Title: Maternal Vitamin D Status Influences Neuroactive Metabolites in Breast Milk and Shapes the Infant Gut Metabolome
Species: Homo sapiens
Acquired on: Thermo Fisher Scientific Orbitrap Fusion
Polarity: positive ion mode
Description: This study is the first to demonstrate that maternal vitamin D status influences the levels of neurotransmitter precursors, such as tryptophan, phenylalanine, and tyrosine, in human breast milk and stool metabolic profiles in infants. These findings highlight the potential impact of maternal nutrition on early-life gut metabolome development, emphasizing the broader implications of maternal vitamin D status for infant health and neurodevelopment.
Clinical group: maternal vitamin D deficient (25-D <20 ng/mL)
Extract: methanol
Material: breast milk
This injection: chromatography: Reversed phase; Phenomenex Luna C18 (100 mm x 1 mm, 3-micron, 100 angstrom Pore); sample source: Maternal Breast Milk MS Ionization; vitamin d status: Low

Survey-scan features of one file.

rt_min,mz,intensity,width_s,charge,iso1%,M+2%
25.65,371.3681,1.8e4,4,-,-,-
25.67,371.3445,1.8e4,4,-,-,-
25.70,371.3988,1.3e4,5,-,-,-
25.70,308.1877,3.6e4,54,-,-,-
25.70,512.4151,2.2e4,10,-,-,-
25.71,371.3007,8.2e4,10,-,-,-
25.72,111.5220,3.1e4,89,-,-,-
25.73,284.9108,2.6e4,59,-,-,-
25.77,333.2999,1.5e4,43,-,-,-
25.78,380.2360,1.7e4,23,-,-,-
25.78,328.7011,1.5e4,19,-,-,-
25.79,371.3628,1.9e4,5,-,-,-
25.80,147.0652,8.5e4,3,-,-,-
25.80,498.4151,6.4e4,149,-,-,-
25.80,468.3890,2.4e4,12,-,-,-
25.80,340.2845,1.6e4,11,-,-,-
25.80,404.2359,1.3e4,8,-,-,-
25.81,425.2143,3.3e4,10,1,29,-
25.82,371.3005,7.9e4,9,1,25,-
25.82,371.2929,1.4e4,3,-,-,-
25.83,371.3446,1.7e4,7,-,-,-
25.84,403.2323,4.0e4,11,-,-,-
25.84,379.2381,3.0e4,64,-,-,-
25.84,228.2322,1.9e4,16,-,-,-
25.85,114.0914,4.7e4,159,-,-,-
25.85,473.3443,1.7e4,10,-,-,-
25.85,289.2737,1.3e4,23,-,-,-
25.86,371.2888,1.7e4,4,-,-,-
25.87,457.3885,6.5e4,139,-,-,-
25.87,434.3010,4.6e4,60,-,-,-
25.87,429.3183,2.3e4,12,1,31,-
25.87,424.3629,2.2e4,10,-,-,-
25.87,499.4180,1.7e4,35,-,-,-
25.87,371.3481,1.3e4,10,-,-,-
25.88,147.0652,9.1e4,21,-,-,-
25.90,407.3364,1.4e4,12,-,-,-
25.91,371.3006,8.8e4,8,1,26,-
25.92,363.3107,2.7e4,13,-,-,-
25.92,371.3640,1.8e4,4,-,-,-
25.93,147.9311,5.7e4,281,-,-,-
25.97,341.2664,2.6e4,14,1,20,-
25.97,129.0546,1.2e5,26,-,-,-
25.97,434.3010,4.0e4,4,-,-,-
25.97,385.2929,2.5e4,14,-,-,-
25.97,380.3365,1.8e4,11,-,-,-
25.98,319.2842,2.2e4,14,1,27,-
26.00,336.3107,1.4e4,11,-,-,-
26.00,371.3611,1.2e4,14,-,-,-
26.02,275.2580,2.3e4,11,1,22,-
26.03,372.3038,1.9e4,2,-,-,-
26.05,371.3007,8.5e4,11,-,-,-
26.06,371.3679,1.4e4,4,-,-,-
26.07,112.0180,1.1e5,10,-,-,-
26.08,411.7968,1.3e4,10,-,-,-
26.10,547.4385,2.1e4,4,1,39,-
26.12,371.3644,1.6e4,4,-,-,-
26.15,371.2908,2.2e4,5,-,-,-
26.18,372.3037,1.5e4,5,-,-,-
26.19,434.3010,4.3e4,18,-,-,-
26.19,228.1243,2.8e4,9,-,-,-
26.20,147.0652,7.5e4,4,-,-,-
26.25,371.3006,6.9e4,7,1,24,-
26.27,371.2270,1.4e4,11,-,-,-
26.27,146.9803,7.1e4,130,-,-,-
26.27,337.2737,5.1e4,12,1,24,-
26.27,263.2369,2.6e4,13,-,-,-
26.27,207.1034,2.1e4,10,-,-,-
26.28,112.0181,1.1e5,5,-,-,-
26.28,355.2841,4.3e4,11,1,19,-
26.28,227.6167,1.6e4,12,-,-,-
26.29,206.1056,5.4e4,9,2,25,-
26.29,226.6189,3.1e4,13,2,30,-
26.31,129.0546,1.1e5,43,-,-,-
26.31,383.2439,2.0e4,9,-,-,-
26.32,147.0652,8.3e4,10,-,-,-
26.32,371.3007,7.1e4,6,-,-,-
26.33,206.1057,4.5e4,5,-,-,-
26.34,371.2658,1.6e4,8,-,-,-
26.35,371.3289,6.8e4,73,-,-,-
26.39,522.5966,5.3e4,13,1,43,9
26.39,403.2478,1.5e4,16,1,38,-
26.39,379.7391,1.3e4,13,-,-,-
26.41,112.0180,1.0e5,6,-,-,-
26.41,371.3008,7.5e4,17,-,-,-
26.41,371.3662,1.5e4,9,-,-,-
26.41,371.3400,1.8e4,11,-,-,-
26.41,370.3137,1.7e4,106,-,-,-
26.43,147.0652,7.9e4,10,-,-,-
26.47,371.3361,3.4e4,14,-,-,-
26.48,112.0180,9.8e4,6,-,-,-
26.50,335.1515,8.1e4,14,-,-,-
26.50,337.1470,3.0e4,17,-,-,-
26.53,206.1056,2.5e4,8,-,-,-
26.53,372.3041,1.5e4,11,-,-,-
26.54,141.9833,7.7e4,67,-,-,-
26.54,371.3682,1.5e4,4,-,-,-
26.54,407.2786,1.4e4,12,-,-,-
26.58,336.1548,1.5e4,16,-,-,-
26.59,352.3211,2.0e4,17,1,26,-
26.59,371.2784,1.2e4,3,-,-,-
